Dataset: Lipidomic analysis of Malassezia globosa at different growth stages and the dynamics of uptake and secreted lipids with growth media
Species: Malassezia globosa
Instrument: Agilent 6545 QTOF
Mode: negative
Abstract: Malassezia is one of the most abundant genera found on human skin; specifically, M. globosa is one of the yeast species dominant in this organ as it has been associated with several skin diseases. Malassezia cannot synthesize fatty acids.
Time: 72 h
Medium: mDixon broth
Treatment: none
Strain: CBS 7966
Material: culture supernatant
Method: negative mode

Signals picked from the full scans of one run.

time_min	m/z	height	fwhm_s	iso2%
7.36	313.079	1.8e3	5	-
7.36	415.323	9.3e2	5	-
7.38	218.031	1.6e3	4	-
7.39	207.010	1.2e3	3	-
7.39	249.021	1.9e3	2	-
7.39	201.023	1.6e3	10	-
7.39	104.997	1.6e3	3	-
7.39	442.249	9.4e2	9	-
7.40	247.027	1.2e3	4	-
7.40	982.990	2.3e3	9	-
7.40	515.323	1.9e3	10	-
7.41	187.003	2.2e3	8	-
7.42	182.988	2.1e3	3	-
7.42	136.862	1.4e3	10	-
7.42	161.004	9.9e2	5	-
7.42	129.021	2.2e3	4	-
7.44	248.025	1.6e3	8	-
7.44	232.012	1.5e3	8	-
7.44	190.019	1.2e3	8	-
7.44	186.007	1.2e3	3	-
7.45	174.024	1.5e3	8	-
7.45	112.007	1.2e3	6	-
7.45	246.026	1.5e3	8	-
7.45	156.014	9.6e2	8	-
7.46	233.009	1.8e3	8	-
7.47	230.015	9.2e2	5	-
7.47	174.007	2.0e3	9	-
7.47	175.021	1.7e3	7	-
7.47	149.004	1.1e3	5	-
7.48	700.518	1.7e3	4	-
7.48	488.313	1.5e3	8	-
7.48	168.836	1.5e3	9	-
7.48	217.035	9.7e2	6	-
7.49	104.021	9.3e2	6	-
7.50	147.009	1.3e3	11	-
7.51	262.037	1.1e3	1	-
7.52	327.291	1.4e3	3	-
7.52	468.265	9.9e2	3	-
7.52	457.261	1.3e3	6	-
7.53	133.011	2.5e3	8	-
7.53	415.269	9.9e2	6	-
7.54	481.333	1.1e3	3	-
7.54	410.330	1.1e3	4	-
7.54	412.258	9.8e2	3	-
7.54	349.237	1.4e3	2	-
7.54	416.327	1.2e3	4	-
7.54	413.255	1.2e3	4	-
7.54	314.079	1.2e3	4	-
7.54	395.263	9.7e2	3	-
7.55	165.041	2.4e3	3	-
7.55	437.311	1.6e3	3	-
7.55	299.027	1.1e3	3	-
7.55	489.279	1.1e3	4	-
7.55	313.218	9.9e2	3	-
7.55	282.284	9.9e2	2	-
7.55	745.612	2.3e3	3	-
7.55	485.274	1.9e3	6	-
7.55	265.148	1.2e3	3	-
7.55	451.293	1.2e3	4	-
7.55	297.048	1.1e3	3	-
7.55	635.152	1.0e3	4	-
7.56	440.270	2.2e3	4	-
7.56	105.017	1.7e3	6	-
7.56	442.268	1.7e3	4	-
7.56	457.300	1.6e3	5	-
7.56	484.277	1.6e3	5	-
7.56	423.295	1.2e3	3	-
7.57	483.280	1.1e3	3	-
7.57	750.532	1.0e3	3	-
7.58	469.261	1.5e3	6	-
7.60	143.901	1.2e3	3	-
7.61	128.999	9.7e2	3	-
7.61	263.036	9.2e2	4	-
7.64	559.330	9.4e2	7	-
7.65	107.025	1.2e3	2	-
7.66	129.001	9.3e2	6	-
7.67	172.830	1.7e3	7	-
7.67	190.019	1.8e3	2	-
7.68	234.026	1.2e3	15	-
7.68	174.828	1.1e3	6	-
7.68	558.332	1.0e3	3	-
7.70	175.021	1.7e3	3	-
7.70	103.002	1.5e3	2	-
7.70	176.019	9.8e2	4	-
7.72	159.021	9.1e2	4	-
7.72	233.030	9.1e2	12	-
7.73	116.026	1.2e3	4	-
7.74	219.029	1.4e3	16	-
7.75	396.350	9.3e2	3	-
7.76	246.027	1.9e3	3	-
7.76	128.002	9.3e2	5	-
7.77	107.025	1.6e3	3	-
7.77	269.250	1.3e3	2	-
7.77	145.015	1.1e3	2	-
7.78	218.031	1.3e3	4	-
7.78	231.012	1.3e3	6	-
7.80	159.022	9.3e2	2	-
7.81	471.382	9.1e2	10	-
7.84	161.005	1.3e3	7	-
7.84	247.021	1.3e3	4	-
